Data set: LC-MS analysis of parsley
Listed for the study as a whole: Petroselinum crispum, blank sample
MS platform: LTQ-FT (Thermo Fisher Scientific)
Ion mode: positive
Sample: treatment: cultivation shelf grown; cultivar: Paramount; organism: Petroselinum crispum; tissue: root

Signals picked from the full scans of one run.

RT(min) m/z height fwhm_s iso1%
13.20 489.193 3.6e5 85 -
13.50 723.194 8.2e5 101 27
14.09 750.203 3.9e4 122 -
14.66 241.154 5.3e4 67 -
14.66 362.155 1.8e4 67 -
14.94 210.061 4.8e5 51 -
14.94 230.990 3.8e5 51 -
14.94 423.017 3.0e5 51 -
14.94 409.018 1.3e5 71 -
14.94 438.979 1.3e5 51 -
14.94 751.134 5.3e4 90 -
14.94 310.112 4.3e4 71 -
14.94 614.742 2.0e4 106 -
15.20 647.074 1.8e5 71 -
15.20 552.176 1.4e5 71 20
15.20 437.972 1.1e5 71 -
15.20 617.114 7.8e4 71 -
15.20 418.155 7.4e4 71 -
15.20 615.124 5.4e4 71 -
15.20 455.047 5.3e4 90 -
15.20 589.068 5.1e4 90 -
15.20 574.109 2.4e4 90 -
15.51 226.128 5.6e4 90 -
15.51 588.060 3.5e4 108 -
15.51 209.102 2.1e4 91 -
16.15 379.967 2.1e4 75 -
17.36 259.092 3.3e5 72 -
17.36 338.144 3.4e4 106 -
17.36 472.166 3.2e4 128 -
17.36 171.076 2.6e4 88 -
17.36 322.076 2.2e4 72 -
17.36 458.222 2.1e4 142 -
17.66 470.187 2.8e5 88 22
17.66 701.290 1.9e4 268 -
17.66 612.643 1.3e4 160 -
17.96 311.123 4.5e4 70 33
17.96 550.196 3.7e4 88 -
17.96 571.127 2.6e4 88 -
17.96 518.465 1.4e4 142 -
17.96 518.842 1.1e4 106 -
18.23 522.217 1.7e6 88 25
18.23 524.192 1.6e5 106 25
18.23 182.081 1.5e5 88 -
18.23 862.353 1.0e5 88 40
18.23 864.334 4.9e4 70 -
18.53 719.236 1.6e5 322 32
18.53 487.212 1.2e5 358 14
18.53 1059.373 3.5e4 142 43
18.53 395.064 9.3e3 270 -
19.12 700.284 6.2e4 215 -
19.73 324.207 4.9e4 2394 -
20.33 550.196 2.3e5 53 -
20.33 614.328 5.2e4 126 -
20.33 516.974 3.2e4 126 -
20.33 1127.642 2.8e4 90 -
20.33 562.073 2.8e4 162 -
20.33 1124.122 2.6e4 126 -
20.33 959.686 2.6e4 144 -
20.33 677.024 2.1e4 144 -
20.33 265.091 1.3e4 198 -
20.62 472.238 5.7e5 71 22
20.62 571.127 6.1e4 71 -
20.62 562.953 1.5e4 162 -
21.22 470.186 8.9e5 54 18
21.22 171.076 1.6e4 162 -
21.22 789.838 1.4e4 198 -
21.22 483.720 1.3e4 144 -
21.22 488.178 7.3e3 180 -
21.52 358.170 1.1e6 162 14
21.52 338.144 3.8e5 54 -
21.52 386.201 1.9e5 181 16
21.52 379.099 1.7e5 181 15
21.52 226.128 7.8e4 72 -
21.52 295.102 7.7e4 180 14
21.52 363.126 5.6e4 181 -
21.52 549.238 3.8e4 72 -
21.52 209.102 3.6e4 91 -
21.52 341.144 2.8e4 180 -
21.52 325.210 1.3e4 773 -
21.52 325.112 1.2e4 268 -
21.52 847.064 1.2e4 127 -
21.52 615.788 8.8e3 144 -
21.82 698.306 8.1e5 162 29
21.82 703.261 9.0e4 199 28
21.82 259.081 3.2e4 198 -
21.82 705.235 2.6e4 162 -
21.82 473.186 2.5e4 127 -
21.82 726.335 1.7e4 127 -
21.82 381.091 1.4e4 127 -
21.82 360.118 4.7e3 127 -
22.12 545.219 3.6e4 73 -
22.12 734.191 2.3e4 127 -
22.12 441.068 1.5e4 270 -
22.12 424.181 8.7e3 145 -
22.12 708.235 8.3e3 127 -
22.43 394.055 2.3e4 304 -
22.43 429.244 6.6e3 92 -
22.73 472.238 6.6e5 111 21
22.73 812.374 4.7e4 92 -
22.73 444.207 1.2e4 307 -
22.73 402.196 5.7e3 146 -
22.73 195.087 4.9e3 110 -
23.03 229.154 1.4e4 110 -
23.35 436.342 1.7e4 626 -
23.65 422.111 3.1e4 109 -
23.98 522.217 3.5e5 71 22
23.98 383.144 5.1e4 71 -
23.98 1127.631 1.7e4 163 -
24.54 481.105 7.9e5 69 27
24.54 610.232 7.7e4 71 -
24.54 522.377 2.7e4 108 -
24.83 538.127 3.7e5 106 23
24.83 821.241 1.4e5 89 39
25.13 698.306 2.6e6 71 -
25.13 358.170 1.8e6 53 14
25.13 386.201 2.4e5 71 -
25.13 295.102 2.0e5 89 -
25.13 379.100 1.8e5 53 -
25.13 363.126 9.2e4 53 -
25.13 341.144 8.3e4 107 -
25.13 209.102 2.7e4 89 -
25.13 967.418 1.8e4 195 -
25.13 483.723 8.5e3 123 -
25.42 416.175 2.3e5 87 -
25.42 339.091 1.1e5 72 -
25.42 321.082 3.5e4 87 -
25.42 962.239 2.2e4 123 -
25.42 839.162 1.0e4 267 -
26.02 481.105 1.1e6 69 -
26.02 608.174 7.9e4 88 28
26.02 370.113 4.7e4 52 -
26.28 538.126 2.0e5 52 -
26.28 496.165 1.1e5 87 -
26.28 551.153 2.6e4 88 -
26.58 425.202 1.4e4 106 -
26.88 268.060 6.8e3 88 -
27.19 474.181 2.2e5 54 -
27.49 488.160 4.0e5 72 19
27.49 425.092 1.6e5 72 -
27.79 372.186 1.4e6 54 -
27.79 295.102 1.2e5 54 -
28.09 1120.616 1.7e4 72 -
28.09 673.222 1.3e4 402 -
28.39 967.419 2.3e4 182 -
28.39 390.121 1.3e4 127 -
28.66 177.054 1.3e5 109 -
28.66 770.176 1.1e5 73 -
28.66 305.185 8.2e4 73 -
28.66 249.060 8.2e4 127 -
28.66 962.247 3.7e4 127 -
28.66 562.951 3.5e4 127 -
28.66 614.740 3.0e4 163 -
28.66 560.320 2.8e4 109 -
28.66 1124.109 2.6e4 145 -
28.66 563.835 1.7e4 181 -
28.66 610.566 1.4e4 199 -
29.00 312.128 3.6e5 91 -
29.00 166.086 2.3e5 55 -
29.00 277.091 1.5e5 127 -
29.00 519.214 4.0e4 91 -
29.00 517.715 3.0e4 200 -
29.00 612.646 2.8e4 127 -
29.00 561.198 2.6e4 163 -
29.00 747.089 2.1e4 163 -
29.00 518.460 1.9e4 127 -
29.00 748.647 1.9e4 127 -
29.00 518.836 1.9e4 163 -
29.00 519.588 1.1e4 127 -
29.30 322.212 2.6e6 91 18
29.30 520.715 1.1e4 200 -
29.90 220.118 1.6e5 55 -
30.52 456.141 1.3e4 182 -
30.52 613.686 7.2e3 92 -
30.83 339.091 7.5e4 54 -
30.83 321.081 2.9e4 54 -
31.13 353.133 3.5e4 147 -
31.13 481.136 8.1e3 128 -
31.73 425.092 2.9e4 91 -
31.73 789.816 9.1e3 91 -
32.04 366.212 4.7e4 54 -
32.34 199.029 9.3e3 165 -
32.34 498.254 7.4e3 160 -
32.64 436.342 1.5e4 770 -
32.64 392.286 9.5e3 426 -
33.27 498.180 1.2e4 106 -
33.54 614.325 4.3e4 86 -
33.54 675.752 1.7e4 802 -
33.54 610.567 1.7e4 122 -
33.54 563.835 1.3e4 158 -
33.54 839.166 1.2e4 251 -
33.80 394.928 2.4e4 86 -
33.80 562.073 2.3e4 552 -
33.80 1120.618 2.2e4 251 -
34.10 339.091 1.4e5 86 -
34.10 321.082 5.0e4 106 -
34.40 683.259 8.9e4 145 -
34.70 729.222 7.7e4 91 -
35.00 195.087 6.5e3 324 -
35.61 665.228 2.6e5 72 -
35.91 471.243 1.6e5 54 -
36.21 485.222 5.8e5 54 21
37.05 480.243 1.5e5 69 -
37.35 536.197 8.1e4 71 -
37.35 483.725 9.7e3 212 -
37.35 518.091 8.6e3 121 -
37.66 521.201 8.8e5 121 -
37.66 556.238 5.0e5 121 28
37.66 339.092 5.2e4 71 -
37.66 561.191 2.0e4 121 -
37.66 563.836 1.1e4 126 -
37.96 380.191 3.5e4 176 -
38.24 441.233 3.0e4 108 -
38.24 363.164 2.3e4 121 -
38.54 676.242 1.0e5 72 -
38.54 701.263 2.2e4 109 -
38.84 499.238 8.0e4 144 -
38.84 509.224 3.0e4 54 -
39.14 425.092 8.6e4 72 -
39.44 341.138 9.6e4 162 -
39.44 524.233 2.6e4 142 -
39.44 959.674 1.6e4 392 -
39.74 491.191 3.0e6 54 -
39.74 571.223 1.7e5 54 -
39.74 962.245 2.5e4 482 -
39.74 562.954 2.3e4 179 -
39.74 789.846 2.2e4 197 -
39.74 673.225 1.7e4 234 -
40.04 800.281 4.9e5 53 -
40.04 411.113 7.0e4 108 -
40.04 535.180 3.7e4 160 -
40.04 227.983 1.7e4 108 -
40.04 481.135 1.5e4 233 -
40.04 1125.879 1.2e4 108 -
40.33 363.165 1.2e5 53 -
40.33 607.203 1.2e5 72 -
40.33 642.239 5.0e4 72 34
40.33 602.274 4.5e4 162 -
40.63 413.107 1.4e5 72 -
40.63 1124.106 1.7e4 446 -
40.63 207.160 6.6e3 144 -
40.94 465.233 9.5e4 72 -
40.94 482.259 8.0e4 109 23
40.94 497.223 2.7e4 194 -
40.94 416.210 1.2e4 126 -
41.24 552.228 1.6e6 72 -
41.54 445.133 8.4e4 90 -
41.54 425.092 5.8e4 108 -
41.54 324.107 4.3e4 90 -
41.84 765.223 7.2e5 72 -
41.84 800.261 1.9e5 108 -
42.14 484.275 6.2e4 122 -
42.44 728.211 1.1e5 54 -
42.44 480.243 6.1e4 104 -
42.74 608.219 2.1e5 122 -
42.98 311.128 2.7e5 86 -
42.98 341.138 2.3e5 50 -
42.98 701.282 3.1e4 105 -
42.98 750.207 2.9e4 711 -
42.98 518.839 1.7e4 312 -
43.58 638.228 2.1e6 69 29
43.58 554.223 5.2e4 87 -
43.58 516.974 2.5e4 656 -
43.58 207.158 7.2e3 159 -
43.88 277.082 1.4e5 54 -
43.88 391.284 3.4e4 1437 -
43.88 465.233 3.4e4 109 -
44.48 313.092 1.0e5 73 -
45.09 459.149 2.6e5 46 -
45.35 614.738 5.2e4 91 -
45.35 748.644 4.3e4 99 -
45.35 581.222 4.0e4 153 -
45.35 249.206 3.2e4 1166 -
45.35 518.089 2.2e4 78 -
45.57 565.154 2.2e7 44 29
45.57 563.213 4.8e5 60 -
45.57 1120.624 4.1e4 109 -
45.57 560.321 3.8e4 62 -
45.57 518.464 2.3e4 268 -
45.57 199.987 1.9e4 146 -
46.09 476.176 1.6e5 73 -
46.09 199.029 1.7e4 520 -
46.31 595.165 4.7e6 64 -
46.61 671.233 2.1e6 49 36
46.61 706.271 6.9e5 59 -
46.61 339.092 4.4e4 188 -
46.90 1127.640 2.8e4 77 -
47.08 459.150 1.9e5 64 -
47.38 846.083 1.9e4 145 -
47.65 748.638 4.3e4 192 -
47.65 481.134 3.8e4 129 -
47.80 651.154 4.2e7 56 33
47.80 1301.306 4.5e6 74 64
47.80 271.060 5.8e5 56 14
47.80 964.824 1.3e5 68 -
47.80 562.953 1.0e5 56 -
47.80 962.242 1.0e5 102 -
47.80 517.718 9.8e4 68 -
47.80 750.204 9.5e4 56 -
47.80 614.743 8.7e4 102 -
47.80 519.214 8.6e4 85 -
47.80 562.073 7.7e4 68 -
47.80 959.672 7.2e4 56 -
47.80 612.646 7.2e4 86 -
47.80 748.646 7.1e4 120 -
47.80 516.973 6.9e4 68 -
47.80 1122.346 6.7e4 84 -
47.80 677.022 6.2e4 130 -
47.80 610.568 5.9e4 74 -
47.80 651.391 5.7e4 85 -
47.80 650.881 5.4e4 85 -
47.80 673.226 5.0e4 188 -
47.80 839.165 4.7e4 147 -
47.80 480.493 4.7e4 56 -
48.03 747.089 5.6e4 120 -
48.03 1120.597 4.3e4 102 -
48.77 681.165 1.1e7 95 34
48.77 301.070 1.8e5 55 -
49.07 524.180 2.1e6 47 50
49.07 540.194 6.9e4 95 -
49.07 436.215 2.5e4 114 -
49.22 737.155 7.7e6 49 37
49.22 425.092 5.5e4 118 -
49.22 1125.875 2.5e4 146 -
49.55 823.228 6.3e5 62 -
49.55 437.172 4.3e5 62 17
49.55 445.170 5.7e4 80 -
50.11 519.113 4.0e6 80 -
50.11 767.167 1.5e5 89 -
50.11 271.060 1.4e5 100 -
50.74 552.185 4.3e4 181 -
50.74 847.063 2.2e4 145 -
50.74 199.029 1.4e4 145 -
51.03 875.312 1.4e6 55 -
51.03 437.172 1.1e6 74 44
51.03 873.336 4.0e5 74 42
51.03 549.125 1.4e5 74 -
51.03 884.329 6.4e4 74 -
51.03 519.212 4.8e4 368 -
51.03 750.202 4.7e4 544 -
51.03 843.098 4.6e4 330 -
51.03 1120.615 4.3e4 330 -
51.03 520.712 1.4e4 104 -
51.33 476.175 5.6e5 110 -
51.63 710.307 9.8e4 73 -
51.63 436.665 6.1e4 313 -
51.95 695.181 8.0e5 56 -
51.95 871.319 1.8e5 148 36
52.24 437.171 7.1e5 74 19
52.57 171.076 2.6e5 527 -
52.57 1124.116 4.1e4 246 -
52.87 563.834 2.0e4 165 -
52.87 130.050 1.3e4 202 -
53.20 452.176 9.2e4 96 60
53.20 691.087 4.8e4 133 -
53.20 673.220 3.0e4 132 -
53.83 903.334 4.0e4 147 -
53.83 747.090 3.7e4 312 -
53.83 967.417 3.3e4 498 -
53.83 259.092 2.2e4 220 -
54.46 614.304 5.4e4 163 -
54.76 814.298 2.3e5 70 -
54.76 436.163 1.4e5 70 -
54.76 518.092 2.0e4 219 -
54.76 368.584 1.8e4 200 -
55.02 742.282 8.5e5 107 36
55.02 816.312 1.5e5 69 -
55.32 517.301 6.6e5 87 32
55.32 611.281 7.8e4 87 -
55.91 831.231 1.9e5 73 -
55.91 584.263 1.2e5 107 -
55.91 685.258 4.8e4 73 -
55.91 552.691 1.2e4 92 -
56.54 798.302 2.1e6 74 44
56.54 614.744 2.7e4 198 -
56.54 748.638 2.1e4 127 -
56.84 772.294 1.5e5 109 36
56.84 758.277 1.3e5 92 36
56.84 552.194 1.7e4 125 -
56.84 184.090 1.0e4 143 -
57.14 742.282 2.7e5 143 -
57.14 833.247 1.3e5 110 -
57.14 196.016 1.3e4 180 -
57.75 798.303 2.7e6 71 41
58.02 740.267 1.0e6 71 57
58.02 1125.860 1.8e4 174 -
58.02 199.030 1.3e4 163 -
58.32 774.311 2.2e5 71 -
58.32 130.050 1.1e4 105 -
58.62 1124.115 2.7e4 214 -
58.92 468.258 9.6e5 51 -
58.92 724.323 1.5e5 192 -
58.92 1122.359 2.2e4 250 -
58.92 520.462 1.9e4 228 -
58.92 560.763 1.2e4 156 -
59.47 582.247 6.1e5 121 29
59.47 598.279 2.9e5 87 30
59.47 614.310 5.1e4 209 -
60.07 798.303 5.6e5 123 43
60.07 183.086 1.2e5 1354 -
60.34 568.268 7.7e5 70 -
